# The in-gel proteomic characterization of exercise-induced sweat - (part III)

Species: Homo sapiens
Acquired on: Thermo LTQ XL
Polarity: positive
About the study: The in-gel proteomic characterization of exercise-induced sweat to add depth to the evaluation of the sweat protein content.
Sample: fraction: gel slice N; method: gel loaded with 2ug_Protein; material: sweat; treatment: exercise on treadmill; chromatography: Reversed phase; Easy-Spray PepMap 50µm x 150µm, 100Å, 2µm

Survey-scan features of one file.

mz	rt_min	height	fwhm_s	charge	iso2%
677.352	26.62	2.1e5	23	2	-
618.813	26.62	2.4e4	31	2	-
1093.463	26.88	8.8e4	23	-	-
883.369	27.14	3.4e4	23	2	-
850.359	27.39	6.9e5	31	1	10
888.306	27.39	5.2e4	31	1	-
874.316	27.39	3.0e4	31	-	-
872.341	27.51	1.4e5	31	1	-
665.837	27.51	4.4e4	24	-	-
711.718	27.51	3.9e4	31	3	-
1066.574	27.51	3.4e4	31	2	-
833.095	27.51	3.4e4	24	3	-
894.323	27.51	3.1e4	31	-	-
887.112	27.51	3.0e4	24	3	-
666.087	27.51	2.9e4	24	-	-
625.325	27.51	2.7e4	31	-	-
625.574	27.51	2.0e4	24	-	-
771.926	27.65	3.1e4	32	2	-
758.895	27.65	2.4e4	31	-	-
730.384	28.54	1.0e7	19	2	-
487.258	28.54	5.4e6	26	3	-
485.270	28.54	2.3e6	26	1	-
519.276	28.54	2.2e6	19	1	-
747.386	28.54	1.7e6	26	1	-
390.234	28.54	1.6e6	19	-	-
414.234	28.54	1.5e6	19	-	-
828.408	28.54	1.4e6	26	1	-
584.338	28.54	1.3e6	26	1	5
876.429	28.54	1.2e6	26	1	13
673.842	28.54	1.1e6	19	2	-
632.359	28.54	8.5e5	19	1	-
741.374	28.54	8.2e5	19	2	-
372.187	28.54	6.9e5	26	-	-
443.260	28.54	5.8e5	26	-	-
715.324	28.54	5.0e5	19	-	-
414.707	28.54	4.8e5	19	2	-
358.160	28.54	4.6e5	19	-	-
457.275	28.54	4.4e5	26	-	-
749.357	28.54	3.9e5	19	2	-
1161.561	28.54	3.8e5	26	-	-
742.358	28.54	3.6e5	26	-	-
713.381	28.54	3.5e5	19	1	-
858.418	28.54	3.5e5	19	1	-
357.194	28.54	3.4e5	26	-	-
556.344	28.54	3.3e5	26	-	-
396.223	28.54	2.5e5	19	-	-
752.365	28.54	2.4e5	26	-	-
471.256	28.54	2.4e5	19	-	-
757.344	28.54	2.0e5	26	2	-
941.491	28.54	2.0e5	19	-	-
645.331	28.54	2.0e5	19	-	-
1046.534	28.54	1.8e5	34	-	-
427.181	28.54	1.8e5	19	-	-
438.718	28.54	1.6e5	19	-	-
760.347	28.54	1.6e5	26	-	-
753.352	28.54	1.4e5	26	-	-
664.836	28.54	1.3e5	26	1	-
768.332	28.54	1.0e5	34	-	-
756.839	28.54	1.0e5	26	-	-
355.197	28.54	9.9e4	19	-	-
535.770	28.54	8.9e4	26	-	-
764.344	28.54	8.3e4	26	-	-
572.304	28.54	7.7e4	49	1	-
761.332	28.54	7.3e4	26	-	-
1070.533	28.54	7.0e4	26	-	-
601.299	28.54	6.0e4	34	-	-
642.343	28.54	5.9e4	19	-	-
499.907	28.54	5.4e4	34	-	-
685.385	28.54	4.3e4	26	-	-
369.212	28.54	2.2e4	26	-	-
737.391	28.63	9.0e4	19	2	-
538.212	28.63	3.8e4	34	-	-
373.171	28.63	3.3e4	42	-	-
758.894	28.86	2.4e4	65	2	-
745.339	29.25	1.6e5	23	-	-
661.338	29.25	3.3e4	66	1	-
566.304	29.38	3.8e5	23	2	-
798.470	29.38	1.8e5	23	1	-
1131.602	29.38	9.2e4	23	1	21
869.507	29.38	6.7e4	23	1	-
984.534	29.38	6.0e4	23	1	-
411.223	29.38	5.4e4	31	-	-
399.739	29.38	5.2e4	23	2	-
701.417	29.38	4.1e4	23	-	-
588.334	29.38	3.4e4	23	-	-
564.359	29.51	3.9e5	23	2	-
698.418	29.51	7.4e4	23	2	-
670.386	29.51	7.3e4	23	-	-
1097.560	29.51	5.9e4	36	1	-
769.455	29.51	5.4e4	23	-	-
744.400	29.51	4.5e4	23	2	-
741.460	29.51	4.3e4	23	-	-
882.538	29.51	4.3e4	23	-	-
682.106	29.51	2.8e4	89	-	-
535.783	29.64	5.0e4	22	-	-
655.354	29.64	4.0e4	28	-	-
1070.566	29.64	2.4e4	35	-	-
704.088	29.76	4.4e4	66	1	29
581.283	29.88	5.9e6	20	2	-
876.428	29.88	3.2e6	20	1	12
1161.561	29.88	2.9e6	20	1	20
747.386	29.88	1.5e6	28	1	6
975.497	29.88	9.6e5	20	1	-
390.234	29.88	6.2e5	35	1	-
632.359	29.88	4.0e5	28	1	6
669.305	29.88	3.5e5	28	1	-
358.160	29.88	3.0e5	28	1	-
415.181	29.88	2.8e5	20	-	-
592.274	29.88	2.7e5	28	-	-
858.418	29.88	2.6e5	28	1	9
593.262	29.88	2.4e5	28	2	-
600.758	29.88	1.8e5	20	-	-
530.207	29.88	1.5e5	20	-	-
487.202	29.88	1.4e5	20	-	-
443.212	29.88	1.4e5	28	-	-
556.223	29.88	1.3e5	28	1	-
574.234	29.88	1.2e5	20	1	-
671.281	29.88	1.1e5	28	-	-
530.244	29.88	9.2e4	28	-	-
427.181	29.88	7.6e4	35	1	-
643.291	29.88	7.6e4	20	-	-
445.191	29.88	7.5e4	35	1	-
655.291	29.88	7.3e4	28	-	-
611.248	29.88	6.8e4	35	-	-
772.333	29.88	6.6e4	20	-	-
457.228	29.88	5.8e4	35	-	-
673.302	29.88	5.4e4	20	-	-
469.191	29.88	4.8e4	35	-	-
978.506	29.88	4.4e4	35	-	-
526.249	29.88	4.2e4	35	-	-
940.423	29.88	3.7e4	43	-	-
429.233	29.88	3.6e4	20	-	-
459.207	29.88	3.3e4	28	-	-
886.413	29.88	3.0e4	28	-	-
538.213	29.88	2.2e4	43	-	-
647.323	29.98	1.9e6	35	1	7
685.269	29.98	1.0e5	35	-	-
433.228	29.98	8.6e4	35	-	-
608.242	29.98	6.6e4	28	-	-
691.287	29.98	4.9e4	35	1	-
701.241	29.98	3.4e4	28	-	-
439.219	29.98	2.0e4	28	-	-
714.899	30.22	6.6e4	23	2	-
656.303	30.47	1.0e5	30	2	-
736.383	30.47	4.5e4	38	2	-
1007.520	30.47	3.5e4	23	-	-
705.862	30.59	6.4e4	38	2	-
737.390	30.72	1.5e5	30	2	-
913.904	30.85	3.2e4	38	2	-
841.323	30.98	3.8e4	39	-	-
705.863	31.37	7.2e4	23	2	-
905.906	31.37	3.3e4	76	2	-
677.352	31.49	2.3e7	21	2	-
822.408	31.49	1.0e6	21	1	-
575.296	31.49	9.8e5	21	2	-
480.218	31.49	7.7e5	21	-	-
921.476	31.49	6.2e5	21	1	-
618.812	31.49	5.4e5	21	2	-
579.286	31.49	4.3e5	21	1	-
411.707	31.49	3.9e5	29	2	-
447.244	31.49	3.8e5	21	-	-
365.192	31.49	3.5e5	21	-	-
461.241	31.49	3.1e5	21	-	-
352.161	31.49	3.1e5	21	-	-
1034.560	31.49	3.1e5	37	1	-
503.785	31.49	3.0e5	21	-	-
1149.587	31.49	2.8e5	21	-	-
563.788	31.49	2.8e5	21	-	-
989.512	31.49	2.6e5	29	-	-
517.783	31.49	2.3e5	21	-	-
668.347	31.49	2.3e5	21	2	-
694.348	31.49	1.9e5	21	-	-
551.292	31.49	1.4e5	21	-	-
433.228	31.49	1.1e5	29	1	-
609.808	31.49	8.4e4	37	-	-
369.187	31.49	6.3e4	37	-	-
595.799	31.49	4.4e4	28	-	-
659.342	31.49	2.9e4	36	-	-
654.851	31.49	2.8e4	44	2	-
481.258	31.49	2.2e4	29	-	-
790.857	31.72	2.6e4	22	-	-
913.903	31.98	1.9e5	31	2	-
869.335	32.11	2.7e5	31	1	-
891.318	32.11	3.8e4	24	-	-
705.863	32.24	9.0e4	40	2	-
754.324	32.24	3.7e4	31	2	-
1020.533	32.37	5.7e4	24	1	-
744.399	32.50	1.8e5	23	-	-
686.808	32.50	6.4e4	23	2	-
890.443	32.50	4.8e4	47	-	-
798.506	32.50	2.3e4	23	-	-
683.351	32.75	3.1e4	22	-	-
894.465	33.00	2.7e6	22	2	-
771.495	33.00	1.5e6	22	-	-
971.611	33.00	1.1e6	22	-	-
486.309	33.00	1.0e6	22	-	-
895.969	33.00	4.6e5	22	-	-
659.415	33.00	4.4e5	22	-	-
413.238	33.00	3.8e5	22	-	-
905.455	33.00	1.8e5	36	-	-
